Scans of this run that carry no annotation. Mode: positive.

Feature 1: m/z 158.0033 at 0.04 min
s, >30% at m/z 158.0028.
m, 10-30% at m/z 97.0078 / 106.9919 / 125.0024.
w, <10% at m/z 56.9339 / 78.9969 / 94.1031 / 94.9888 / 98.8818 / 106.9782 / 111.0696 / 125.8473 / 151.9399.

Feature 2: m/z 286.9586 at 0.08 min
s, >30% at m/z 205.0188 / 222.9688 / 224.9660.
m, 10-30% at m/z 125.0001 / 160.9771 / 162.9737 / 186.9918 / 205.1032 / 251.9282 / 284.0672 / 286.9591.
w, <10% at m/z 199.0553 / 204.9338 / 281.0181.

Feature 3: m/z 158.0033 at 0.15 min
s, >30% at m/z 106.9921 / 158.0028.
m, 10-30% at m/z 97.0077 / 125.0027.
w, <10% at m/z 51.0446 / 78.9972 / 93.1003 / 103.9520 / 116.9692 / 118.0641 / 130.0075 / 130.0607 / 141.1705 / 155.9170.

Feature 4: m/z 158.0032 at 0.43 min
s, >30% at m/z 158.0029.
m, 10-30% at m/z 97.0076 / 106.9921 / 125.0026.
w, <10% at m/z 53.0600 / 62.8969 / 78.9802 / 78.9974 / 99.0388 / 125.8495 / 126.1531 / 129.8538 / 130.0082 / 142.9267.

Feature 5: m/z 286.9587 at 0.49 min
s, >30% at m/z 205.0195 / 222.9691 / 224.9662.
m, 10-30% at m/z 125.0002 / 160.9769 / 186.9925 / 205.1043 / 284.0666.
w, <10% at m/z 112.0801 / 125.8396 / 162.9736 / 188.9890 / 199.0560 / 204.9340.

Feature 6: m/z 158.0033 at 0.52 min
s, >30% at m/z 158.0028.
m, 10-30% at m/z 97.0078 / 106.9921 / 125.0029.
w, <10% at m/z 65.0660 / 70.0087 / 78.9972 / 102.0811 / 104.1091 / 106.0710 / 118.9619 / 125.8411 / 126.9656.

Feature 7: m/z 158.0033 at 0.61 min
s, >30% at m/z 158.0028.
m, 10-30% at m/z 106.9921 / 125.0028.
w, <10% at m/z 71.0564 / 73.9910 / 85.0218 / 97.0077.

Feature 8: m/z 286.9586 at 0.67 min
s, >30% at m/z 205.0237 / 222.9691 / 224.9664.
m, 10-30% at m/z 125.0002 / 160.9767 / 162.9730 / 186.9931 / 284.0672 / 286.9588.
w, <10% at m/z 125.8515 / 204.9376 / 205.1087 / 249.8849 / 250.1403.

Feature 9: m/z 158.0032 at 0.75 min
s, >30% at m/z 106.9920 / 158.0028.
m, 10-30% at m/z 97.0077 / 125.0028.
w, <10% at m/z 53.0195 / 69.9842 / 70.0096 / 71.9194 / 74.1090 / 78.8703 / 83.9621 / 95.9749 / 124.8664 / 148.9308.

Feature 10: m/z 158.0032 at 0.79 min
s, >30% at m/z 106.9921 / 158.0028.
m, 10-30% at m/z 78.9969 / 97.0078 / 125.0026.
w, <10% at m/z 53.9085 / 56.9706 / 76.9791 / 78.1062 / 87.1166 / 139.0236 / 143.0803 / 155.1009.

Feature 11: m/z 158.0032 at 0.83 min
s, >30% at m/z 158.0028.
m, 10-30% at m/z 97.0076 / 106.9920 / 125.0026.
w, <10% at m/z 53.9093 / 78.9972 / 81.9247 / 92.0569 / 110.0020.

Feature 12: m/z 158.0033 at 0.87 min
s, >30% at m/z 106.9921 / 158.0028.
m, 10-30% at m/z 97.0076 / 125.0025.
w, <10% at m/z 96.0977 / 98.9613 / 103.8785 / 126.8337 / 131.0296 / 139.0851.

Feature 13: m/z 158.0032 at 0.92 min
s, >30% at m/z 158.0028.
m, 10-30% at m/z 97.0076 / 106.9921 / 125.0027.
w, <10% at m/z 52.9912 / 63.0588 / 78.9971 / 90.8765 / 92.0756 / 92.9311 / 113.0516 / 130.0091 / 145.8607 / 147.8401.

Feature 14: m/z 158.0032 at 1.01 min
s, >30% at m/z 158.0028.
m, 10-30% at m/z 97.0078 / 106.9921 / 125.0027.
w, <10% at m/z 68.9523 / 84.0340 / 86.9824 / 94.8989 / 102.0135 / 107.9585 / 111.0750 / 122.0647 / 125.8555 / 147.9678.

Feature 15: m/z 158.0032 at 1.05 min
s, >30% at m/z 106.9922 / 158.0027.
m, 10-30% at m/z 125.0025.
w, <10% at m/z 62.0758 / 67.9361 / 70.0621 / 74.0717 / 78.9971 / 81.8716 / 97.0074 / 106.9094 / 122.0457 / 125.8527 / 144.0273.

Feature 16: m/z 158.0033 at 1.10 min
s, >30% at m/z 158.0028.
m, 10-30% at m/z 97.0078 / 106.9919 / 125.0028.
w, <10% at m/z 58.0501 / 63.9988 / 67.9696 / 68.8911 / 70.0090 / 78.9970 / 105.8551 / 122.1562 / 125.8493 / 126.8643.

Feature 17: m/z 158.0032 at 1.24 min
s, >30% at m/z 158.0028.
m, 10-30% at m/z 78.9971 / 97.0078 / 106.9921 / 125.0027.
w, <10% at m/z 81.0030 / 91.1174 / 94.0358 / 118.0003 / 123.8494 / 125.1474 / 125.8532 / 138.0420 / 150.9312.

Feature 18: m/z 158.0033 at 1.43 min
s, >30% at m/z 158.0028.
m, 10-30% at m/z 97.0076 / 106.9920 / 125.0026.
w, <10% at m/z 53.9046 / 56.9999 / 69.0548 / 74.0799 / 78.9973 / 80.9361 / 115.9229 / 127.8603 / 129.8956 / 135.0801.

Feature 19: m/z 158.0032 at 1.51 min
s, >30% at m/z 106.9921 / 158.0028.
m, 10-30% at m/z 78.9972 / 97.0075 / 125.0026.
w, <10% at m/z 64.9967 / 91.0431 / 92.0627 / 98.9983 / 112.0302 / 116.0239 / 131.1044 / 136.8798 / 151.0524.

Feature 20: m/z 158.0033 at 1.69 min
s, >30% at m/z 106.9921 / 158.0028.
m, 10-30% at m/z 97.0076 / 125.0026.
w, <10% at m/z 61.0185 / 63.0058 / 71.0169 / 74.0592 / 92.0467 / 114.0773 / 130.0081 / 137.0165 / 141.1683 / 148.0694.

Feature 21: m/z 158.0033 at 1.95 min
s, >30% at m/z 158.0028.
m, 10-30% at m/z 97.0077 / 106.9921 / 125.0026.
w, <10% at m/z 54.0608 / 97.9173 / 119.0168 / 119.9442 / 123.9836 / 125.8530 / 125.8581 / 147.9472.

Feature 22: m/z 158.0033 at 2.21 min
s, >30% at m/z 106.9920 / 158.0028.
m, 10-30% at m/z 97.0077 / 125.0025.
w, <10% at m/z 50.0298 / 59.9205 / 83.9576 / 89.9251 / 125.8382 / 144.0676 / 150.9602 / 154.1711.

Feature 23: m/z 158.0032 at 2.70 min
s, >30% at m/z 158.0029.
m, 10-30% at m/z 97.0076 / 106.9921 / 125.0027.
w, <10% at m/z 51.9180 / 66.0682 / 82.9003 / 97.0142 / 112.0235 / 143.8132 / 151.9442.

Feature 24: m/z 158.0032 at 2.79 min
s, >30% at m/z 158.0029.
m, 10-30% at m/z 78.9971 / 97.0077 / 106.9920 / 125.0026.
w, <10% at m/z 87.0039 / 127.1220 / 136.8897.

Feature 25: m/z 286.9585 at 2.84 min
s, >30% at m/z 205.0070 / 222.9693 / 224.9663.
m, 10-30% at m/z 125.0003 / 160.9769 / 186.9923 / 204.9230 / 284.0678.
w, <10% at m/z 162.9744 / 205.0921 / 238.0115 / 274.2377 / 283.9684 / 286.9594.

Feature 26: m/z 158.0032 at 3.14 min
s, >30% at m/z 158.0027.
m, 10-30% at m/z 97.0075 / 106.9921 / 125.0024.
w, <10% at m/z 55.9926 / 64.9861 / 93.8702 / 99.0017 / 137.0994.

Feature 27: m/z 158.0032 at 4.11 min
s, >30% at m/z 158.0028.
m, 10-30% at m/z 97.0077 / 106.9921 / 125.0027.
w, <10% at m/z 51.0308 / 57.9565 / 78.9972 / 79.0039 / 82.0409 / 93.0188 / 99.8747 / 132.9610.

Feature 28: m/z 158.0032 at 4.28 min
s, >30% at m/z 158.0028.
m, 10-30% at m/z 78.9971 / 97.0079 / 106.9921 / 125.0025.
w, <10% at m/z 62.0713 / 77.8808 / 132.1691 / 136.1692 / 144.8562 / 150.0865.

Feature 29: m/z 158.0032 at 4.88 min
s, >30% at m/z 158.0028.
m, 10-30% at m/z 97.0077 / 106.9919 / 125.0025.
w, <10% at m/z 52.8925 / 52.9713 / 53.0230 / 59.0108 / 59.9073 / 77.0690 / 89.0178 / 108.8847 / 115.0967.

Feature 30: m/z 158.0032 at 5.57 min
s, >30% at m/z 106.9921 / 158.0027.
m, 10-30% at m/z 97.0077 / 125.0028.
w, <10% at m/z 89.0131 / 93.0367 / 110.9044 / 117.0795 / 138.0467.

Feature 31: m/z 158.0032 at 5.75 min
s, >30% at m/z 158.0028.
m, 10-30% at m/z 106.9920 / 125.0025.
w, <10% at m/z 50.0633 / 57.9724 / 60.9942 / 81.0767 / 143.8162.

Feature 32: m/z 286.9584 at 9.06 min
s, >30% at m/z 204.9856 / 222.9689 / 224.9662.
m, 10-30% at m/z 125.0003 / 160.9771 / 186.9918 / 199.0705 / 205.0705 / 284.0676 / 286.9593.
w, <10% at m/z 188.9896 / 195.0890 / 244.1140 / 277.9287.

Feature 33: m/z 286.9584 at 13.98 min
s, >30% at m/z 204.9900 / 222.9687 / 224.9657.
m, 10-30% at m/z 124.9997 / 160.9762 / 162.9736 / 186.9924 / 204.9044 / 252.0188 / 284.0664.
w, <10% at m/z 199.1257 / 245.9296 / 249.9002 / 286.9602.

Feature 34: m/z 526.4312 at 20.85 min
s, >30% at m/z 327.2019 / 391.2843.
m, 10-30% at m/z 205.0002 / 205.0094 / 284.0671.
w, <10% at m/z 199.1129 / 205.0210 / 274.2142 / 329.1446 / 389.3904 / 389.4141 / 389.4353 / 418.4392 / 472.3804.

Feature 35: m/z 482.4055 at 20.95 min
s, >30% at m/z 205.0031 / 283.1744.
m, 10-30% at m/z 284.0674 / 389.4282.
w, <10% at m/z 199.1116 / 204.9182 / 252.0022 / 266.7137 / 334.9792 / 368.7779 / 373.2343 / 418.4346 / 438.0316 / 472.3728.

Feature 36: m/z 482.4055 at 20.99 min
s, >30% at m/z 205.0072 / 283.1750 / 391.2843.
m, 10-30% at m/z 204.9980 / 284.0670 / 389.4527.
w, <10% at m/z 205.0231 / 205.0926 / 258.7595 / 302.3362 / 373.2555 / 389.4384 / 418.4544 / 472.4019.

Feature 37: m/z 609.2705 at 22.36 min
s, >30% at m/z 532.2408 / 560.2358.
m, 10-30% at m/z 205.0124 / 516.2460.
w, <10% at m/z 284.0663 / 391.2837 / 472.4409 / 500.2127 / 514.2304 / 531.2406 / 542.2250 / 550.2524 / 564.2673 / 578.2441.

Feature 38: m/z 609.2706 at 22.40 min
s, >30% at m/z 532.2418 / 560.2368.
m, 10-30% at m/z 205.0098 / 516.2469.
w, <10% at m/z 284.0671 / 389.3824 / 391.2837 / 500.2175 / 505.3761 / 531.2393 / 542.2281 / 550.2515 / 564.2670 / 578.2475.

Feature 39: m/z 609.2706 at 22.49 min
s, >30% at m/z 532.2416 / 560.2363.
m, 10-30% at m/z 205.0138 / 284.0663 / 516.2460.
w, <10% at m/z 205.0992 / 334.9999 / 389.3813 / 418.4572 / 472.4002 / 504.2455 / 531.2352 / 564.2706 / 578.2497.

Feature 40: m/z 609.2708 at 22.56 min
s, >30% at m/z 531.2376 / 559.2327.
m, 10-30% at m/z 205.0093 / 284.0669 / 391.2833 / 515.2432.
w, <10% at m/z 205.0951 / 209.9767 / 283.2866 / 389.4042 / 389.4262 / 389.4446 / 472.4485 / 537.5418.

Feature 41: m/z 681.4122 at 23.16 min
s, >30% at m/z 205.0135 / 391.2843 / 509.3025 / 527.3133 / 603.3803.
m, 10-30% at m/z 205.0040 / 284.0673 / 389.4418 / 449.2809 / 472.4242 / 589.3553 / 621.3879 / 645.2203 / 681.4108.

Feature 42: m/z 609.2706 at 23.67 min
s, >30% at m/z 532.2412.
m, 10-30% at m/z 205.0166 / 516.2473 / 560.2363.
w, <10% at m/z 205.0074 / 205.1022 / 284.0660 / 373.2850 / 389.4417 / 391.2833 / 418.4922 / 472.4425 / 531.2379 / 542.2253.

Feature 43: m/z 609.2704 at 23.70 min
s, >30% at m/z 532.2417 / 560.2368.
m, 10-30% at m/z 205.0115 / 391.2843 / 516.2469.
w, <10% at m/z 252.0250 / 284.0668 / 389.4050 / 418.4712 / 531.2418 / 537.5146 / 542.2273 / 578.2483.

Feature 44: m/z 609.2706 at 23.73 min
s, >30% at m/z 532.2409 / 560.2358.
m, 10-30% at m/z 205.0160 / 391.2836 / 516.2458.
w, <10% at m/z 205.0022 / 284.0669 / 335.0223 / 389.4146 / 389.4370 / 418.4875 / 486.2368 / 531.2382 / 542.2221.

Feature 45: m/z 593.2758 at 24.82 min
s, >30% at m/z 533.2536 / 593.2751.
m, 10-30% at m/z 205.0203 / 284.0671 / 391.2840.
w, <10% at m/z 199.1162 / 236.8269 / 252.0085 / 389.4135 / 389.4727 / 423.9820 / 472.4063 / 488.3299 / 585.8668.

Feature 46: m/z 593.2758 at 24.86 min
s, >30% at m/z 533.2538 / 593.2750.
m, 10-30% at m/z 205.0178 / 284.0663 / 391.2842.
w, <10% at m/z 205.1041 / 252.0013 / 373.2672 / 384.2905 / 386.4343 / 389.3893 / 389.4340 / 418.4679 / 472.4097.

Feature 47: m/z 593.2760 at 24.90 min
s, >30% at m/z 205.0148 / 533.2533 / 593.2748.
m, 10-30% at m/z 284.0666 / 389.4283 / 391.2834 / 537.4944.
w, <10% at m/z 199.1143 / 204.9304 / 205.1008 / 249.8703 / 373.2615 / 418.4644 / 472.4091.

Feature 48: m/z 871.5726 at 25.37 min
s, >30% at m/z 871.5707.
m, 10-30% at m/z 284.0664 / 391.2830 / 593.2748.
w, <10% at m/z 389.4110 / 389.4343 / 418.4669 / 472.4049 / 586.1536 / 645.1346 / 788.9777 / 807.0274 / 812.2993 / 839.8481.

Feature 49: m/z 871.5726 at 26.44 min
s, >30% at m/z 593.2732 / 871.5706.
m, 10-30% at m/z 284.0668 / 391.2834.
w, <10% at m/z 274.2389 / 302.3509 / 389.4159 / 389.4481 / 398.1638 / 418.4774 / 472.4227 / 485.6755 / 645.1189 / 839.8679.

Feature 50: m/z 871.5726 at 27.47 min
s, >30% at m/z 284.0670 / 389.4473 / 391.2807 / 418.5012 / 472.4491 / 593.2725 / 594.2780 / 645.2599.
m, 10-30% at m/z 274.2561 / 329.2163 / 373.2894 / 444.8373 / 537.5416 / 840.9252.

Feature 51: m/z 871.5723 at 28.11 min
s, >30% at m/z 284.0670 / 389.4053 / 391.2843 / 472.4116 / 593.2736 / 594.2785 / 645.1578 / 807.0700.
m, 10-30% at m/z 274.2358 / 329.1603 / 335.0075 / 418.4670 / 490.8923 / 617.0300.

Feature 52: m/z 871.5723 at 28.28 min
s, >30% at m/z 274.2224 / 284.0664 / 389.4080 / 391.2838 / 472.3911 / 593.2738 / 594.2783 / 645.1629 / 807.0801 / 820.1299.
m, 10-30% at m/z 249.8611 / 688.6373 / 732.4410 / 748.2762.

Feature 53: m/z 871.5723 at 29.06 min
s, >30% at m/z 284.0662 / 373.2222 / 389.3811 / 389.4275 / 391.2842 / 418.4245 / 472.3605 / 594.2852 / 645.1595 / 687.2975 / 840.9223.
m, 10-30% at m/z 303.1392 / 656.0744 / 869.5526.

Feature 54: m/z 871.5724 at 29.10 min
s, >30% at m/z 284.0669 / 329.1679 / 333.7033 / 389.4309 / 391.2836 / 472.4157 / 594.2785 / 595.2759 / 617.0369 / 645.1653 / 750.1006 / 839.8409.
m, 10-30% at m/z 249.8738 / 805.3735.

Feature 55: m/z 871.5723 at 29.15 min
s, >30% at m/z 284.0665 / 329.1436 / 334.9963 / 373.2519 / 389.4312 / 472.3927 / 537.4843 / 595.2757 / 617.0076 / 645.1204 / 715.5857 / 807.1051.
m, 10-30% at m/z 304.1635 / 594.2715.

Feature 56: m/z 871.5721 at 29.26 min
s, >30% at m/z 284.0665 / 593.2755 / 594.2780.
m, 10-30% at m/z 245.2061 / 302.3463 / 389.4111 / 418.4734 / 472.4163 / 537.4991 / 617.0311 / 645.1169 / 715.6089 / 807.1053 / 817.6837.

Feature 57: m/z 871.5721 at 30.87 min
s, >30% at m/z 284.0652 / 389.4688 / 593.2739 / 594.2780.
m, 10-30% at m/z 251.9984 / 329.1396 / 472.4460 / 483.1997 / 537.5377 / 645.1143 / 715.6516 / 730.1322 / 839.9050 / 855.2029.

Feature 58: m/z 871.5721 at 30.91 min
s, >30% at m/z 284.0667 / 389.4242 / 593.2750 / 594.2775.
m, 10-30% at m/z 252.0072 / 274.2451 / 373.2749 / 418.4855 / 472.4257 / 537.5192 / 617.0371 / 645.1323 / 675.9207 / 748.0651.

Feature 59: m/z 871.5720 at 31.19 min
s, >30% at m/z 284.0663 / 389.4227 / 593.2755 / 594.2785 / 645.1317.
m, 10-30% at m/z 252.0040 / 258.7142 / 329.1489 / 472.4111 / 524.2230 / 663.3472 / 680.9603 / 704.7325 / 807.1451.

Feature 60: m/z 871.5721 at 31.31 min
s, >30% at m/z 284.0667 / 593.2748 / 594.2770 / 645.0982.
m, 10-30% at m/z 329.1342 / 389.4300 / 417.3317 / 418.4945 / 472.4433 / 633.4370 / 710.8192 / 788.9617 / 807.1502 / 810.5215.

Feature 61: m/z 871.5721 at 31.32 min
s, >30% at m/z 274.2542 / 284.0667 / 335.0307 / 373.2883 / 389.4056 / 472.4451 / 551.8853 / 564.3807 / 594.2780 / 595.2794 / 614.4669 / 645.0920 / 745.1960 / 807.1674.

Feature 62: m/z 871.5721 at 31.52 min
s, >30% at m/z 284.0663 / 389.4177 / 472.4717 / 593.2747 / 594.2783 / 645.0327 / 839.9408.
m, 10-30% at m/z 274.2697 / 329.0977 / 392.8705 / 531.6094 / 548.7085 / 715.6923 / 840.9529.

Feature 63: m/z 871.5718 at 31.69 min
s, >30% at m/z 258.7091 / 284.0660 / 389.4220 / 389.4469 / 593.2749 / 594.2778 / 645.0312.
m, 10-30% at m/z 274.2583 / 292.1385 / 302.3692 / 418.2232 / 472.4504 / 661.3792 / 780.7667.

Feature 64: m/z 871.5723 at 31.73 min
s, >30% at m/z 284.0671 / 329.1076 / 389.4190 / 472.4211 / 529.1763 / 537.5124 / 594.2800 / 615.8201 / 645.0531 / 840.9202.
m, 10-30% at m/z 284.1616 / 335.0186 / 389.4512 / 455.7873.

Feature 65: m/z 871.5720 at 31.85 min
s, >30% at m/z 258.7405 / 284.0667 / 389.4218 / 389.4527 / 389.4749 / 418.4901 / 472.4324 / 537.5251 / 593.2784 / 594.2794 / 617.0662 / 645.1039 / 807.1643 / 818.8316.

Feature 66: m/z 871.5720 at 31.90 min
s, >30% at m/z 251.9931 / 284.0666 / 329.1327 / 389.4449 / 472.4673 / 593.2771 / 594.2775 / 617.0995 / 645.0966 / 840.9027.
m, 10-30% at m/z 274.2677 / 284.2585 / 391.7896 / 465.8055.

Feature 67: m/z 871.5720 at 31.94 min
s, >30% at m/z 284.0660 / 389.4649 / 472.4171 / 537.4927 / 593.2732 / 594.2788 / 645.1275.
m, 10-30% at m/z 249.8725 / 366.7619 / 389.3335 / 418.4768 / 424.4312 / 448.0049 / 563.9010.

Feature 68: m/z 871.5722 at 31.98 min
s, >30% at m/z 284.0663 / 389.4008 / 389.4347 / 472.4218 / 537.5109 / 593.2740 / 594.2784 / 645.0986 / 807.1663.
m, 10-30% at m/z 329.1330 / 335.0112 / 418.4780 / 603.5087 / 747.9144.

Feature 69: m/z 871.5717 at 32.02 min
s, >30% at m/z 284.0662 / 329.1473 / 389.4265 / 564.2115 / 593.2764 / 594.2778 / 645.1279.
m, 10-30% at m/z 252.0047 / 302.3543 / 337.8659 / 362.4417 / 389.3608 / 472.4297 / 537.5224.

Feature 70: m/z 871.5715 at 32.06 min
s, >30% at m/z 274.2544 / 284.0663 / 329.1473 / 373.2899 / 389.3805 / 389.4313 / 418.4989 / 472.4472 / 593.2732 / 594.2784 / 645.1266 / 807.1679.
m, 10-30% at m/z 477.3859 / 833.1948.

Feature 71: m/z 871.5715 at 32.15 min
s, >30% at m/z 251.9943 / 284.0669 / 389.3909 / 389.4382 / 593.2745 / 594.2781 / 645.0978 / 748.0560.
m, 10-30% at m/z 302.3596 / 317.9634 / 472.4089 / 472.5550 / 761.0955 / 820.2109.

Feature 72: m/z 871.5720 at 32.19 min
s, >30% at m/z 251.9859 / 274.2713 / 284.0667 / 329.1248 / 389.4305 / 472.4734 / 489.3893 / 537.5715 / 593.2753 / 594.2763 / 645.0867 / 807.1484.
m, 10-30% at m/z 535.3671 / 846.7700.

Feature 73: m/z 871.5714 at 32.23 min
s, >30% at m/z 251.9794 / 274.2624 / 284.0665 / 302.3770 / 389.4209 / 418.5138 / 472.4599 / 537.5544 / 593.2772 / 594.2776 / 645.0714 / 656.2863.
m, 10-30% at m/z 535.6422 / 747.7337.

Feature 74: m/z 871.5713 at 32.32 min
s, >30% at m/z 252.0029 / 284.0665 / 302.3667 / 335.0306 / 389.4070 / 389.4310 / 418.5040 / 472.4502 / 544.2715 / 593.2754 / 594.2776 / 617.0781 / 645.1237 / 747.7102.

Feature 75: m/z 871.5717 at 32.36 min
s, >30% at m/z 251.9953 / 284.0662 / 305.6731 / 329.1388 / 373.2986 / 389.3838 / 389.4109 / 418.5062 / 472.4548 / 593.2764 / 594.2764 / 624.4628 / 645.1071 / 817.1118.

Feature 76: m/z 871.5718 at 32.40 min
s, >30% at m/z 284.0663 / 389.4069 / 593.2745 / 594.2785 / 617.0974 / 645.1079.
m, 10-30% at m/z 258.7340 / 274.2666 / 329.1396 / 335.0452 / 406.8115 / 472.4693 / 546.2002 / 605.5042.

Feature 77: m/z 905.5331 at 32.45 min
s, >30% at m/z 905.5323.
m, 10-30% at m/z 284.0665 / 389.4297 / 418.5125 / 645.1029 / 807.1639 / 840.9149.
w, <10% at m/z 251.9942 / 335.0430 / 389.4004 / 467.3097 / 646.3450 / 747.5335 / 764.8870.

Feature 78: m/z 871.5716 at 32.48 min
s, >30% at m/z 284.0668 / 329.1362 / 389.4060 / 537.5452 / 593.2757 / 594.2754 / 645.1055.
m, 10-30% at m/z 472.4557 / 638.0671 / 685.9962 / 744.6270 / 747.8746 / 854.1743 / 868.8937.

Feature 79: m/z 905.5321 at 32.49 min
s, >30% at m/z 905.5317.
m, 10-30% at m/z 251.9857 / 284.0663 / 329.1218 / 389.4377 / 389.4629 / 645.0848.
w, <10% at m/z 335.0572 / 389.3785 / 537.5900 / 807.1703 / 818.7078 / 820.2277 / 833.6412.

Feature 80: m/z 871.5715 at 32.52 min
s, >30% at m/z 284.0661 / 329.1117 / 335.0481 / 389.4234 / 472.4722 / 593.2729 / 594.2775 / 645.0609 / 747.8977 / 839.9415 / 840.9431.
m, 10-30% at m/z 389.4549 / 730.4050 / 832.7625.

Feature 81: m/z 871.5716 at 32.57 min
s, >30% at m/z 284.0665 / 389.4376 / 472.4437 / 593.2725 / 594.2757 / 645.0465.
m, 10-30% at m/z 249.8843 / 249.8965 / 302.3619 / 338.7536 / 394.9315.

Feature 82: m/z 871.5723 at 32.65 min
s, >30% at m/z 234.1729 / 249.9120 / 284.0659 / 329.1177 / 373.3131 / 389.4135 / 472.4797 / 593.2763 / 594.2783 / 645.0687 / 715.7114 / 748.1993 / 807.1678 / 864.9824.

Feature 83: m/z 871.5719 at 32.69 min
s, >30% at m/z 274.2552 / 284.0665 / 302.3655 / 308.7434 / 389.4274 / 418.4991 / 472.4512 / 527.1382 / 593.2772 / 594.2774 / 645.0476 / 677.5520 / 788.9938 / 840.9434.

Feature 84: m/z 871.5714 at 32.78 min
s, >30% at m/z 284.0664 / 329.1107 / 389.4107 / 389.4536 / 472.4326 / 537.5225 / 593.2775 / 594.2769 / 645.0596 / 660.2805 / 840.9267.
m, 10-30% at m/z 447.9574 / 571.3609 / 807.1672.

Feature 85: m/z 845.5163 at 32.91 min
s, >30% at m/z 543.2906 / 845.5146.
m, 10-30% at m/z 284.0663.
w, <10% at m/z 231.7639 / 302.3573 / 373.2766 / 389.4519 / 418.4860 / 472.4354 / 615.4261 / 645.1155 / 715.6370 / 807.1827 / 840.9357.

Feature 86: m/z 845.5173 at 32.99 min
s, >30% at m/z 543.2922 / 845.5146.
m, 10-30% at m/z 284.0678.
w, <10% at m/z 329.1316 / 373.2908 / 389.4371 / 418.4992 / 472.4514 / 480.1916 / 645.1014 / 648.9473 / 717.0929 / 759.0659 / 820.2484.

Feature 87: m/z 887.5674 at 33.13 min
s, >30% at m/z 887.5641.
m, 10-30% at m/z 284.0658 / 389.4239.
w, <10% at m/z 252.0018 / 263.8634 / 329.1439 / 362.1367 / 373.2876 / 503.1650 / 645.1271 / 695.9033 / 807.1789 / 818.8094 / 840.9554.

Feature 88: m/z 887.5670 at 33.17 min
s, >30% at m/z 887.5651.
m, 10-30% at m/z 284.0669 / 389.4289 / 645.1177 / 807.1819.
w, <10% at m/z 274.2538 / 302.3644 / 418.4965 / 435.4148 / 472.4443 / 516.6036 / 543.6583 / 609.2759 / 839.8968.

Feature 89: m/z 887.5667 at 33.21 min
s, >30% at m/z 887.5656.
m, 10-30% at m/z 284.0666 / 389.4044 / 472.3929 / 645.1174.
w, <10% at m/z 249.8626 / 258.7473 / 302.3328 / 389.4784 / 447.9982 / 537.4779 / 617.0001 / 839.8132 / 861.2675.

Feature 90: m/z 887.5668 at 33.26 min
s, >30% at m/z 887.5654.
m, 10-30% at m/z 284.0671 / 472.4349 / 645.1124.
w, <10% at m/z 251.9972 / 329.1400 / 373.2813 / 389.4645 / 417.3162 / 537.5202 / 609.2654 / 616.5515 / 665.6622 / 772.3546.

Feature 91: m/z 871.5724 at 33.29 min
s, >30% at m/z 284.0664 / 306.1312 / 373.2777 / 389.3690 / 389.4180 / 389.4640 / 392.8277 / 426.4763 / 472.4308 / 537.5198 / 543.0346 / 594.2772 / 645.0560 / 807.1868.

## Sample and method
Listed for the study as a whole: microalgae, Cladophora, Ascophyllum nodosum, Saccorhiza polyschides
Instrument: LTQ Orbitrap
Study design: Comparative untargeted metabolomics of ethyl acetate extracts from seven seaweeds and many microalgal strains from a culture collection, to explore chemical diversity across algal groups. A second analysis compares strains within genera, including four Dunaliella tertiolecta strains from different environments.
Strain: CCAP 849-7
Extract: ethyl acetate
Material: microalgal culture extract
Dataset: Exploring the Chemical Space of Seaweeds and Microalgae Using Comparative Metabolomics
